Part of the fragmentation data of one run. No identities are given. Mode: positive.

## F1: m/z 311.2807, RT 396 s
> (122.1057 552)
> (123.0400 575)
> (135.1146 552)
> (201.1615 529)
> (209.0831 575)
> (238.0089 621)
> (281.1315 678)
> (305.1447 1000)
> (308.7924 563)
> (309.2485 667)

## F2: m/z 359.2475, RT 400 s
> (151.0338 538)
> (191.0667 624)
> (193.0828 368)
> (201.1213 216)
> (229.0768 557)
> (231.0943 247)
> (233.1102 372)
> (257.1070 337)
> (341.2032 467)
> (357.2003 1000)

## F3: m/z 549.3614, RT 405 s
> (133.0973 205)
> (224.1560 502)
> (229.0660 201)
> (239.1467 198)
> (246.1461 261)
> (263.1712 339)
> (311.2587 212)
> (335.1916 1000)
> (336.1879 240)
> (539.2148 191)

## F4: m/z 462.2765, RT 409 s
> (213.1107 833)
> (243.0675 733)
> (252.0804 1000)
> (270.9161 750)
> (291.1126 733)
> (297.1409 833)
> (328.3025 817)
> (333.2111 933)
> (373.1980 783)
> (419.6516 983)

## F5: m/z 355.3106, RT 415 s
> (128.1126 247)
> (212.2067 407)
> (229.0804 281)
> (230.1218 243)
> (231.0992 274)
> (240.0985 1000)
> (335.1902 300)
> (339.1877 251)
> (353.1032 247)
> (353.2660 300)

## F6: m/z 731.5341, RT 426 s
> (73.9556 125)
> (165.0422 108)
> (341.9960 114)
> (377.2280 1000)
> (378.2285 374)
> (379.2339 112)
> (382.2646 131)
> (406.2890 137)
> (633.1738 129)
> (658.2694 129)

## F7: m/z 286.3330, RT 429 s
> (66.9832 121)
> (107.0668 169)
> (220.9322 181)
> (227.1478 119)
> (239.0315 119)
> (239.0654 131)
> (240.9140 188)
> (254.7131 135)
> (284.2913 273)
> (284.3288 1000)

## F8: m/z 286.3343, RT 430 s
> (107.0647 104)
> (127.1469 159)
> (134.9778 93)
> (177.0272 95)
> (188.0707 91)
> (200.9295 95)
> (218.1232 95)
> (258.8976 93)
> (268.2973 157)
> (284.3304 1000)

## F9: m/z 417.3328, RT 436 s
> (320.9010 862)
> (323.2836 1000)
> (331.1565 896)
> (337.2268 896)
> (347.0343 913)
> (375.8617 896)
> (385.0410 845)
> (387.2312 879)
> (405.9910 896)
> (415.3271 948)

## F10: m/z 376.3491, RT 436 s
> (131.0819 911)
> (151.0550 893)
> (189.0817 840)
> (215.0764 964)
> (234.1425 786)
> (255.1677 822)
> (277.1002 929)
> (290.1488 857)
> (311.2604 1000)
> (332.2688 983)

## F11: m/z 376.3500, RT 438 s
> (143.0833 670)
> (147.1111 568)
> (150.0467 568)
> (193.0826 557)
> (275.2914 591)
> (279.1954 648)
> (298.9936 591)
> (329.2415 716)
> (331.2671 864)
> (346.9461 1000)

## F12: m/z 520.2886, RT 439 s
> (169.1043 754)
> (243.0989 705)
> (251.9291 721)
> (274.8291 787)
> (311.1642 737)
> (336.8401 1000)
> (342.9609 754)
> (363.1886 819)
> (389.1025 721)
> (433.9076 721)

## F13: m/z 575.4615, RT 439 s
> (297.1893 1000)
> (307.0873 909)
> (362.8737 982)
> (376.3065 982)
> (386.9461 927)
> (393.1649 854)
> (420.0764 927)
> (460.1819 891)
> (473.2448 927)
> (573.8453 854)

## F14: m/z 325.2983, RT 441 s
> (111.1185 671)
> (135.0816 657)
> (178.0293 671)
> (198.9647 657)
> (277.1768 1000)
> (285.2745 726)
> (300.1814 685)
> (306.2522 945)
> (313.1308 698)
> (323.2592 972)

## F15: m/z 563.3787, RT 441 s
> (224.1567 424)
> (251.1236 776)
> (263.1181 528)
> (335.1891 1000)
> (336.1883 656)
> (362.9211 656)
> (409.2660 536)
> (477.2824 560)
> (491.3069 584)
> (528.3113 424)

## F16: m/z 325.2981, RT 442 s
> (121.8368 667)
> (133.1612 678)
> (152.9442 611)
> (217.1476 834)
> (258.1486 611)
> (280.8962 589)
> (286.3148 1000)
> (297.1757 700)
> (322.2280 989)
> (323.2298 867)

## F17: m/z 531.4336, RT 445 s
> (158.9673 671)
> (165.1470 707)
> (187.0922 732)
> (206.1346 683)
> (251.1433 988)
> (282.1566 683)
> (355.2480 658)
> (385.2021 1000)
> (394.7849 707)
> (468.2874 817)

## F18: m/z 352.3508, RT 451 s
> (128.1393 259)
> (142.1559 920)
> (193.1571 311)
> (209.1520 224)
> (210.1821 1000)
> (212.1978 265)
> (224.2003 395)
> (226.1784 226)
> (238.2135 367)
> (335.2920 689)

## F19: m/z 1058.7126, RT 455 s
> (347.1920 264)
> (362.9106 105)
> (374.1786 98)
> (392.3090 191)
> (589.7003 104)
> (685.4363 113)
> (689.2930 1000)
> (690.2969 719)
> (691.2932 115)
> (692.3009 105)

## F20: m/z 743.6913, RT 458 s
> (141.0734 47)
> (262.1731 171)
> (277.1299 46)
> (323.1869 45)
> (336.3169 56)
> (374.3002 1000)
> (375.3051 263)
> (376.2438 43)
> (376.3143 85)
> (392.3104 217)

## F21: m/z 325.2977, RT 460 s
> (93.9402 130)
> (156.1390 103)
> (187.1573 122)
> (230.1186 116)
> (260.0269 103)
> (280.2270 106)
> (286.3115 168)
> (307.2656 365)
> (308.2697 110)
> (323.1949 1000)

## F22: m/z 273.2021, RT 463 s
> (123.0508 156)
> (138.1457 179)
> (192.1802 156)
> (202.1247 156)
> (211.1998 277)
> (212.2115 410)
> (229.2133 803)
> (230.2182 1000)
> (247.2226 326)
> (248.2250 165)

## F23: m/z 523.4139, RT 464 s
> (96.0664 88)
> (177.0696 93)
> (211.2062 95)
> (263.1399 102)
> (273.1788 1000)
> (274.1767 109)
> (292.7350 104)
> (392.3159 292)
> (521.2538 115)
> (521.3875 104)

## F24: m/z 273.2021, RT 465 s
> (95.0856 172)
> (138.1369 155)
> (167.0603 144)
> (211.2064 169)
> (212.2044 580)
> (229.2124 459)
> (230.2175 1000)
> (231.2202 287)
> (235.1670 144)
> (248.2317 167)

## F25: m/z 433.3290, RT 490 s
> (135.0792 327)
> (158.9668 375)
> (232.2941 339)
> (277.1462 339)
> (312.2913 298)
> (347.2110 339)
> (391.6615 304)
> (415.2824 1000)
> (416.2917 607)
> (429.9930 309)

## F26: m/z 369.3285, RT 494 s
> (135.1151 335)
> (149.1263 250)
> (270.2451 255)
> (281.1730 245)
> (299.1888 1000)
> (317.1931 415)
> (321.8790 264)
> (346.2357 269)
> (367.1773 255)
> (367.2211 307)

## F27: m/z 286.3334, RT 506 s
> (101.1255 305)
> (111.0514 310)
> (111.0808 285)
> (175.0201 330)
> (220.9313 345)
> (243.2266 965)
> (249.7662 300)
> (268.1940 280)
> (284.2959 1000)
> (284.3300 435)

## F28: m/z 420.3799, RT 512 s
> (135.0464 330)
> (206.1447 306)
> (249.2027 587)
> (250.2105 742)
> (278.2026 1000)
> (290.2022 660)
> (350.8835 347)
> (363.1394 323)
> (402.3313 848)
> (403.3352 495)

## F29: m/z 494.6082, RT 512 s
> (225.0310 573)
> (243.2837 560)
> (258.9930 640)
> (285.1314 600)
> (288.9151 1000)
> (309.8996 560)
> (393.2414 600)
> (441.2034 587)
> (442.2115 827)
> (489.7857 600)

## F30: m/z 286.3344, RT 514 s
> (141.0232 256)
> (165.0743 246)
> (202.1208 286)
> (220.9329 375)
> (226.1641 276)
> (243.2279 1000)
> (244.1040 261)
> (267.1721 256)
> (284.2883 492)
> (284.3308 370)

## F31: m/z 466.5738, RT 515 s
> (114.0879 239)
> (137.1831 310)
> (145.0992 326)
> (244.9698 255)
> (257.2477 283)
> (332.2300 245)
> (353.2609 261)
> (355.2277 1000)
> (365.1433 272)
> (423.3365 245)

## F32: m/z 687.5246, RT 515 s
> (269.7734 45)
> (355.2248 1000)
> (356.2279 222)
> (357.2304 111)
> (657.4344 42)
> (685.4324 49)

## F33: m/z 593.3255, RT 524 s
> (235.1261 662)
> (245.1157 472)
> (353.2675 480)
> (534.2489 1000)
> (547.2222 472)
> (548.2262 504)
> (572.3789 488)
> (579.2470 433)
> (590.3727 465)
> (591.3755 827)

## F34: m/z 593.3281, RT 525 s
> (460.2224 613)
> (462.2343 309)
> (506.2259 309)
> (533.2540 1000)
> (534.2574 709)
> (547.2261 418)
> (560.2823 354)
> (561.2447 436)
> (561.2809 286)
> (564.2348 459)

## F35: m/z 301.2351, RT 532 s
> (111.0742 259)
> (140.1197 305)
> (167.9900 254)
> (189.1689 259)
> (239.2466 284)
> (240.2358 543)
> (257.2490 330)
> (258.2477 1000)
> (259.2467 249)
> (276.2612 345)

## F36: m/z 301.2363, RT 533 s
> (95.0835 69)
> (110.1017 72)
> (188.1684 63)
> (239.2316 67)
> (240.2366 286)
> (257.2458 278)
> (258.2472 1000)
> (259.2512 144)
> (276.2551 275)
> (277.2919 72)

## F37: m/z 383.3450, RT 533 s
> (271.9814 118)
> (295.1902 193)
> (313.2039 418)
> (314.1975 138)
> (331.2131 217)
> (332.2147 89)
> (342.2282 118)
> (360.2418 123)
> (367.3374 102)
> (381.2961 1000)

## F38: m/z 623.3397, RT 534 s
> (476.2177 437)
> (485.2355 549)
> (515.2474 437)
> (549.2482 543)
> (550.2595 596)
> (551.2629 516)
> (552.2731 477)
> (559.2382 1000)
> (605.2858 808)
> (620.4257 457)

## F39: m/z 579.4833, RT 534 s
> (301.2090 1000)
> (302.2108 151)
> (303.2143 48)
> (509.3190 53)
> (510.3287 40)

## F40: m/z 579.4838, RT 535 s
> (301.2090 1000)
> (302.2126 174)

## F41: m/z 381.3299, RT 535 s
> (295.1926 115)
> (313.2024 87)
> (331.2120 114)
> (379.2804 1000)

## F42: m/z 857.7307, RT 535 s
> (256.0716 69)
> (301.2090 1000)
> (302.2099 336)
> (328.0934 64)
> (391.2524 66)
> (431.1976 62)
> (523.2138 65)
> (527.2905 69)
> (665.4008 67)
> (855.4879 64)

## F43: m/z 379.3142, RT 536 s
> (135.0748 178)
> (295.1915 1000)
> (301.2074 282)
> (313.2048 789)
> (314.1998 211)
> (331.2135 395)
> (341.2102 176)
> (359.2062 170)
> (360.2466 141)
> (377.2862 180)

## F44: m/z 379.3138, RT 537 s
> (295.1939 1000)
> (301.2108 486)
> (313.2033 796)
> (331.2148 770)
> (337.2916 227)
> (360.2446 239)
> (368.0981 185)
> (377.1952 267)
> (377.2365 244)
> (377.3060 250)

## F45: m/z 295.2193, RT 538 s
> (103.0724 71)
> (109.1011 72)
> (237.2260 75)
> (239.2364 179)
> (253.1468 71)
> (256.7348 80)
> (257.2459 1000)
> (275.1888 71)
> (275.2582 354)
> (293.1439 82)

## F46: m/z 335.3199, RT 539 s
> (257.2463 637)
> (275.2625 271)
> (276.2225 434)
> (276.7227 596)
> (285.2239 461)
> (294.2302 823)
> (295.1936 495)
> (303.2355 1000)
> (313.2027 976)
> (331.2157 373)

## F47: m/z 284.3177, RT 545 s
> (102.0884 361)
> (135.1139 647)
> (163.1411 264)
> (177.1592 374)
> (243.7659 238)
> (246.8896 242)
> (247.2384 1000)
> (265.0735 255)
> (265.2440 467)
> (282.2747 278)

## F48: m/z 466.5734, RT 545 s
> (159.0019 640)
> (217.1273 640)
> (242.2920 1000)
> (277.1363 768)
> (295.2016 675)
> (345.2934 709)
> (395.3650 663)
> (447.1825 628)
> (463.3310 605)
> (463.8040 593)

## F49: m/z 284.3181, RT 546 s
> (116.1072 746)
> (163.1726 589)
> (164.1529 569)
> (165.0876 539)
> (177.9389 569)
> (209.1921 530)
> (243.0764 569)
> (247.2380 686)
> (265.9622 530)
> (282.2745 1000)

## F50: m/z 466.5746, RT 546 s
> (162.1369 562)
> (223.0951 671)
> (242.2904 589)
> (274.0600 630)
> (281.3236 795)
> (313.2065 630)
> (353.2873 520)
> (443.6581 520)
> (445.3576 1000)
> (464.7518 534)

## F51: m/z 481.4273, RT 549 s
> (239.1513 188)
> (310.2510 216)
> (337.2708 232)
> (367.2843 212)
> (369.1978 198)
> (379.2791 1000)
> (380.2829 254)
> (463.3695 418)
> (464.3755 250)
> (479.3302 204)

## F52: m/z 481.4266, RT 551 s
> (113.0186 500)
> (351.2561 424)
> (368.2826 453)
> (369.1997 395)
> (379.2772 1000)
> (439.3266 442)
> (463.3654 407)
> (478.3233 413)
> (479.2747 389)
> (479.3375 738)

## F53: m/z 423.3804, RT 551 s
> (243.1565 517)
> (272.1646 474)
> (295.1938 974)
> (296.1934 597)
> (313.2020 1000)
> (315.2159 517)
> (331.2182 983)
> (346.7179 430)
> (359.2108 789)
> (361.2659 500)

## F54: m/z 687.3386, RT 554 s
> (327.2217 213)
> (360.2267 209)
> (376.2430 1000)
> (381.2888 406)
> (406.3028 201)
> (559.4161 228)
> (601.4055 217)
> (613.2462 232)
> (637.2972 193)
> (685.4296 815)

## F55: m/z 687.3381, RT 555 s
> (95.0466 158)
> (349.2395 166)
> (376.2410 341)
> (377.2488 273)
> (381.3171 149)
> (389.2462 146)
> (560.3394 152)
> (595.1934 158)
> (685.4359 1000)
> (685.5574 158)

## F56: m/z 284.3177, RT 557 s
> (102.0141 1000)
> (116.1038 703)
> (174.9173 797)
> (185.1177 797)
> (219.0145 750)
> (247.1715 719)
> (255.0978 797)
> (257.1683 765)
> (265.2456 734)
> (277.1333 781)

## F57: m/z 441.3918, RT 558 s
> (135.1253 746)
> (247.0833 880)
> (257.2252 776)
> (297.1607 955)
> (301.2336 731)
> (327.2206 776)
> (329.2184 761)
> (371.1526 1000)
> (417.3011 851)
> (425.3025 836)

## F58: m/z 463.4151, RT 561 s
> (168.0675 800)
> (168.1992 442)
> (214.2538 432)
> (242.2848 832)
> (270.3080 547)
> (301.1752 484)
> (378.3096 421)
> (421.3285 547)
> (423.3533 453)
> (461.2154 1000)

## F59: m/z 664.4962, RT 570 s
> (226.9494 335)
> (589.2870 1000)
> (590.2850 693)
> (591.2955 765)
> (592.2958 452)
> (601.2817 436)
> (620.0228 341)
> (661.2699 335)
> (662.3121 408)
> (662.9576 464)

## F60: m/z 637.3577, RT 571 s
> (158.9591 230)
> (226.9496 867)
> (407.2505 235)
> (408.2311 249)
> (430.9041 507)
> (455.7290 263)
> (509.3110 249)
> (563.2617 1000)
> (564.2679 469)
> (635.4199 335)

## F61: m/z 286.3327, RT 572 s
> (109.1050 139)
> (120.8875 130)
> (209.0417 130)
> (217.1174 142)
> (231.8848 127)
> (251.2054 136)
> (258.7505 130)
> (264.1669 144)
> (277.1926 161)
> (284.2916 1000)

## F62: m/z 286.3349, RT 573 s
> (132.8494 209)
> (155.1829 256)
> (158.8240 200)
> (173.9868 213)
> (220.0203 222)
> (238.1248 200)
> (243.8889 261)
> (253.2765 204)
> (284.2920 1000)
> (284.3289 239)

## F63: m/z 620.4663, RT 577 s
> (111.1099 671)
> (148.1164 605)
> (293.0816 698)
> (577.2973 618)
> (580.3171 750)
> (617.3841 776)
> (617.4266 934)
> (617.9439 592)
> (618.4316 698)
> (618.4468 1000)

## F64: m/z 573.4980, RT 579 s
> (139.0708 682)
> (158.9641 940)
> (278.3173 727)
> (298.9717 682)
> (300.8986 1000)
> (304.0557 758)
> (318.2566 773)
> (319.1734 682)
> (525.4003 803)
> (540.8414 864)

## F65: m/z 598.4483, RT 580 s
> (191.0598 800)
> (235.1328 764)
> (257.1646 855)
> (341.2404 891)
> (345.3153 746)
> (366.6853 782)
> (382.3112 909)
> (596.0728 1000)
> (596.3647 782)
> (596.4078 764)

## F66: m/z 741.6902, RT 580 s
> (98.0959 69)
> (241.1190 66)
> (265.0766 72)
> (303.1470 80)
> (382.3068 1000)
> (382.3569 68)
> (383.3072 280)
> (385.2317 223)
> (424.8941 70)
> (545.4709 66)

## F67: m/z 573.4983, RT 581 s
> (226.9498 820)
> (227.7511 836)
> (301.1718 771)
> (342.6947 918)
> (372.1601 836)
> (422.9440 771)
> (439.7722 967)
> (461.0992 771)
> (570.8535 771)
> (571.3766 1000)

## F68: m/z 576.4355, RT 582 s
> (169.9929 298)
> (284.1016 250)
> (301.0855 282)
> (437.1965 245)
> (476.3664 271)
> (566.2452 250)
> (573.4404 1000)
> (574.3637 250)
> (574.4471 250)
> (574.8933 277)

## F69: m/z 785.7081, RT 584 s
> (226.9433 83)
> (250.8840 92)
> (347.1084 80)
> (382.3063 100)
> (388.8897 76)
> (404.3112 1000)
> (405.3144 330)
> (405.4108 77)
> (406.3152 106)
> (442.8733 76)

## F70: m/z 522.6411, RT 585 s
> (156.1019 922)
> (201.1245 981)
> (219.0947 804)
> (220.9369 922)
> (254.9078 1000)
> (321.3263 804)
> (337.0852 981)
> (413.2511 844)
> (464.5648 824)
> (483.2127 804)

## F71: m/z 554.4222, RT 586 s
> (310.3119 958)
> (323.2093 917)
> (380.7888 895)
> (413.8988 1000)
> (437.1354 895)
> (456.8323 1000)
> (463.2530 854)
> (544.8320 917)
> (550.8931 895)
> (552.3423 895)

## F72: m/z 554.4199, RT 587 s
> (59.9810 618)
> (226.9507 708)
> (276.1595 686)
> (329.3124 629)
> (381.2883 607)
> (402.2850 865)
> (543.3554 595)
> (551.4935 585)
> (551.8857 1000)
> (552.4026 899)

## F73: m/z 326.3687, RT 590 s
> (93.0683 150)
> (103.1048 141)
> (138.8320 172)
> (218.0674 182)
> (256.2631 1000)
> (257.2668 150)
> (258.2647 154)
> (285.2831 172)
> (286.3072 138)
> (300.6926 154)

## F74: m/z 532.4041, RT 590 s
> (226.9524 503)
> (288.9301 282)
> (351.2001 337)
> (368.3273 304)
> (434.1936 260)
> (521.3541 547)
> (522.5364 315)
> (530.3548 398)
> (530.4284 265)
> (530.5253 1000)

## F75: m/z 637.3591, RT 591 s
> (226.9498 769)
> (362.9254 582)
> (545.2560 820)
> (546.2551 300)
> (559.2686 493)
> (560.2673 267)
> (573.2527 337)
> (619.2886 1000)
> (620.2929 282)
> (635.1525 299)

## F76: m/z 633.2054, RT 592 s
> (158.9610 469)
> (226.9494 696)
> (362.9282 763)
> (430.9133 575)
> (545.2535 1000)
> (549.2769 338)
> (559.2706 879)
> (587.2635 362)
> (619.2811 561)
> (631.4331 362)

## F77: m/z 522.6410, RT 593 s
> (127.1512 659)
> (256.0333 671)
> (306.8964 695)
> (320.8618 951)
> (334.6732 647)
> (388.8471 817)
> (391.2288 781)
> (462.7722 708)
> (485.8007 708)
> (520.5839 1000)

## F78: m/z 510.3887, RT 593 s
> (143.9915 92)
> (164.0741 109)
> (306.9008 130)
> (379.2436 105)
> (389.8049 94)
> (440.3111 101)
> (444.8707 94)
> (500.8488 92)
> (508.3349 143)
> (508.5773 1000)

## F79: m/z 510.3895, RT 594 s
> (226.9500 65)
> (306.8908 74)
> (349.8205 61)
> (374.2172 58)
> (439.1420 86)
> (453.8025 68)
> (463.0287 65)
> (465.2935 58)
> (507.9424 65)
> (508.5750 1000)

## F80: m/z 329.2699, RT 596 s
> (160.1308 391)
> (232.1637 314)
> (240.2639 314)
> (263.1209 319)
> (268.2633 386)
> (285.2780 705)
> (286.2785 459)
> (287.2839 430)
> (303.2843 324)
> (327.3441 1000)

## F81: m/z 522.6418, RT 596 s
> (118.9368 722)
> (145.0657 734)
> (183.0678 633)
> (252.8808 696)
> (271.3105 1000)
> (391.2874 671)
> (396.2996 633)
> (434.0556 620)
> (488.3291 696)
> (519.2189 696)

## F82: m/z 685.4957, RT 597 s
> (113.1289 338)
> (185.0902 306)
> (281.2466 331)
> (309.1754 299)
> (373.1777 299)
> (376.2412 1000)
> (387.2303 299)
> (467.2434 287)
> (611.2911 306)
> (682.7048 319)

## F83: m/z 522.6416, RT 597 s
> (136.1569 500)
> (140.0984 619)
> (196.2140 583)
> (270.3162 1000)
> (394.2484 536)
> (441.1123 643)
> (499.1297 524)
> (502.5596 512)
> (503.3407 619)
> (520.5744 631)

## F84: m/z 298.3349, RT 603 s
> (68.9821 817)
> (114.0604 917)
> (147.0841 750)
> (185.9120 750)
> (187.9884 667)
> (189.9996 1000)
> (190.1176 667)
> (252.8824 583)
> (256.9544 767)
> (277.7764 650)

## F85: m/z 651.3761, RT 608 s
> (503.2464 267)
> (531.2396 156)
> (549.2819 229)
> (559.2696 1000)
> (560.2682 510)
> (561.2824 265)
> (578.2819 157)
> (587.2621 407)
> (633.3073 263)
> (634.3073 190)

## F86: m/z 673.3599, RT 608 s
> (229.0933 551)
> (273.0634 582)
> (521.1998 643)
> (559.2632 858)
> (599.2664 735)
> (601.2691 960)
> (627.2585 827)
> (632.4424 633)
> (655.2885 1000)
> (656.2904 602)

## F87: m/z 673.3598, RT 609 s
> (583.2625 356)
> (599.2587 1000)
> (600.2676 570)
> (601.2820 562)
> (602.2739 235)
> (627.2546 673)
> (628.2697 204)
> (629.2662 212)
> (655.2839 251)
> (656.2963 255)

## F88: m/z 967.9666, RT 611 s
> (226.9474 92)
> (352.7894 54)
> (494.5638 1000)
> (495.2999 265)
> (495.5657 461)
> (496.2949 190)
> (496.5694 109)
> (497.5748 54)
> (498.4938 53)
> (521.7928 52)

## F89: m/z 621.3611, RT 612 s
> (146.1174 115)
> (460.2223 273)
> (461.2284 284)
> (473.2316 171)
> (487.2487 109)
> (505.2174 129)
> (533.2575 231)
> (561.2861 1000)
> (562.2858 482)
> (593.2757 177)

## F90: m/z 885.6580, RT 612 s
> (90.9793 118)
> (226.9493 159)
> (413.2678 137)
> (414.2685 138)
> (494.5638 1000)
> (495.2977 907)
> (495.5669 465)
> (496.2896 408)
> (496.5652 143)
> (497.3055 157)

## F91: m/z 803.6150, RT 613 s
> (226.9495 92)
> (301.1381 108)
> (362.9162 54)
> (410.4678 41)
> (413.2630 1000)
> (414.2678 313)
> (415.2693 100)
> (430.9094 56)

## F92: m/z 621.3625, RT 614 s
> (447.2188 131)
> (460.2224 140)
> (461.2315 198)
> (474.2294 86)
> (533.2552 182)
> (561.2828 1000)
> (562.2892 403)
> (575.2543 101)
> (593.2709 145)
> (594.2890 101)

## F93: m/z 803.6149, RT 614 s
> (226.9493 232)
> (301.1432 111)
> (302.1385 118)
> (307.2614 88)
> (413.2642 1000)
> (414.2665 308)
> (415.2650 156)
> (430.9145 131)
> (479.3083 92)
> (799.6108 88)

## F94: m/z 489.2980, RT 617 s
> (90.9775 236)
> (97.1031 190)
> (288.9365 221)
> (304.2924 186)
> (372.7636 170)
> (409.3259 1000)
> (410.3362 294)
> (447.6801 190)
> (486.4949 190)
> (487.4035 178)

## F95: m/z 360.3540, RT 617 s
> (158.9616 806)
> (198.7656 255)
> (223.1163 245)
> (226.9490 1000)
> (229.8649 250)
> (243.1762 259)
> (295.0107 222)
> (312.3833 222)
> (354.1976 222)
> (358.3151 429)

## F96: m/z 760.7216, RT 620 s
> (152.0401 87)
> (156.9185 81)
> (158.9596 75)
> (314.1096 73)
> (360.3217 1000)
> (361.3271 424)
> (362.3235 113)
> (424.4912 73)
> (429.3751 73)
> (524.8364 79)

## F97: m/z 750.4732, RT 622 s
> (226.9490 109)
> (345.2393 208)
> (346.2404 88)
> (709.3774 1000)
> (710.3785 431)
> (711.3781 458)
> (712.3821 209)
> (713.3781 57)
> (746.8401 59)
> (747.8470 59)

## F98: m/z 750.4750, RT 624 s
> (226.9488 75)
> (345.2377 829)
> (346.2410 272)
> (413.2685 70)
> (709.3802 1000)
> (710.3846 499)
> (711.3798 432)
> (712.3784 221)
> (713.3875 73)
> (746.8426 49)

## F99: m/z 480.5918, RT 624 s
> (135.0540 677)
> (176.9529 661)
> (184.8958 677)
> (267.2691 693)
> (413.3271 742)
> (414.2381 661)
> (421.7623 726)
> (435.7830 742)
> (445.7863 855)
> (478.5365 1000)

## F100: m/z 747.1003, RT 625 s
> (226.9478 72)
> (277.1765 107)
> (301.1307 81)
> (345.2360 754)
> (346.2393 335)
> (413.2557 136)
> (709.3812 1000)
> (710.3844 444)
> (711.3777 199)
> (744.8346 84)

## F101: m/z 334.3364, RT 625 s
> (125.1328 610)
> (135.1166 714)
> (233.8080 584)
> (254.2612 844)
> (268.8435 636)
> (277.0974 675)
> (288.1660 740)
> (303.3423 714)
> (321.3206 1000)
> (331.9520 610)

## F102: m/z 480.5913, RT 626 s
> (184.8934 1000)
> (226.0846 667)
> (226.9594 513)
> (396.2453 564)
> (405.4465 551)
> (413.2832 500)
> (413.3358 744)
> (414.2549 538)
> (477.3890 564)
> (478.7816 551)

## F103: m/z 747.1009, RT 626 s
> (192.1405 74)
> (226.9489 188)
> (278.7000 72)
> (345.2374 547)
> (346.2384 200)
> (362.8624 79)
> (413.2607 114)
> (709.3806 1000)
> (710.3862 583)
> (711.3776 237)

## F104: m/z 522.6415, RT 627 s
> (173.1243 211)
> (252.8766 218)
> (270.3130 345)
> (320.8608 367)
> (388.8455 371)
> (445.3715 254)
> (451.3688 193)
> (510.7557 189)
> (520.3069 262)
> (520.5770 1000)

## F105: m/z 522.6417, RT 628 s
> (184.8846 505)
> (271.3281 555)
> (320.8690 515)
> (388.8536 1000)
> (406.0832 515)
> (444.3380 515)
> (489.3004 505)
> (519.5596 707)
> (519.8318 465)
> (520.5820 788)

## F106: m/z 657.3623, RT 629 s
> (226.9529 573)
> (261.0000 362)
> (367.1282 362)
> (469.1997 743)
> (470.1897 408)
> (539.2357 829)
> (541.2405 388)
> (556.2302 388)
> (585.2753 1000)
> (586.2946 336)

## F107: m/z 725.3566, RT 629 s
> (179.0640 101)
> (320.8603 116)
> (527.3146 95)
> (634.2896 97)
> (657.3018 1000)
> (658.3051 416)
> (659.3127 120)
> (679.2891 187)
> (685.4418 166)
> (686.4370 185)

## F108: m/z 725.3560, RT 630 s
> (226.9492 124)
> (320.8602 245)
> (657.2995 1000)
> (657.3948 96)
> (658.3073 507)
> (659.3080 183)
> (679.2983 224)
> (680.2939 161)
> (685.4371 270)
> (686.4412 127)

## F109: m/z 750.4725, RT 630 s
> (158.9619 84)
> (226.9483 78)
> (345.2407 74)
> (693.3543 68)
> (694.3824 78)
> (709.3809 1000)
> (710.3845 471)
> (711.3796 474)
> (712.3762 296)
> (747.8599 71)

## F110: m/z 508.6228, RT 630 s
> (173.0192 384)
> (215.7834 410)
> (226.9465 453)
> (306.8908 974)
> (308.9016 427)
> (371.1598 1000)
> (444.0109 393)
> (474.3053 479)
> (492.5553 453)
> (505.3522 556)

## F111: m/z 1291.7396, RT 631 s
> (226.9563 93)
> (430.9102 110)
> (634.8912 87)
> (635.3193 385)
> (636.3240 133)
> (657.3032 1000)
> (658.3038 611)
> (659.3073 117)
> (936.8206 69)
> (1098.7477 82)

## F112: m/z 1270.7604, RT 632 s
> (226.9407 94)
> (415.7777 112)
> (634.3088 157)
> (634.8897 88)
> (635.3188 1000)
> (636.3229 371)
> (637.3064 157)
> (657.3081 124)
> (660.2972 88)
> (1105.6901 94)

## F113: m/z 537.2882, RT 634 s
> (226.9529 141)
> (302.2186 139)
> (313.3102 155)
> (402.8156 118)
> (409.3253 1000)
> (410.3281 312)
> (495.2871 128)
> (520.5339 137)
> (534.3312 141)
> (535.4064 178)

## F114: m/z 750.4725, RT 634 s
> (226.9523 74)
> (685.4284 50)
> (693.3503 71)
> (694.3457 55)
> (709.3749 1000)
> (710.3799 493)
> (711.3796 471)
> (712.3808 156)
> (713.3847 82)
> (747.8554 69)

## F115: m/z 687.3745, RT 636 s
> (541.2148 349)
> (542.2136 239)
> (556.2438 246)
> (557.2630 232)
> (598.2769 143)
> (599.2562 232)
> (600.2782 152)
> (656.2981 228)
> (657.3080 241)
> (685.4306 1000)

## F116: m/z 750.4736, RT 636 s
> (226.9505 51)
> (655.3348 40)
> (693.3467 82)
> (695.3480 44)
> (709.3803 1000)
> (710.3804 521)
> (711.3808 470)
> (712.3829 246)
> (713.3863 50)
> (747.8387 41)

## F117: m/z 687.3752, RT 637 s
> (541.2197 693)
> (556.2385 1000)
> (557.2561 389)
> (559.2686 491)
> (599.2563 361)
> (655.2842 454)
> (656.2959 921)
> (657.3002 534)
> (658.3052 568)
> (685.4367 940)

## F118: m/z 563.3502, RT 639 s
> (226.9504 437)
> (362.9250 420)
> (430.9109 330)
> (435.2501 538)
> (447.2128 492)
> (461.2307 488)
> (462.2360 391)
> (535.2940 1000)
> (536.2722 343)
> (561.2809 589)

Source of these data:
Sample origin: Cyanobacteria
Acquired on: maXis
Preparation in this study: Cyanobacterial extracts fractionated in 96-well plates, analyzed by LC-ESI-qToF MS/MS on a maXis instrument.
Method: LC-ESI-qToF MS/MS, maXis
Title: Cyanobacteria
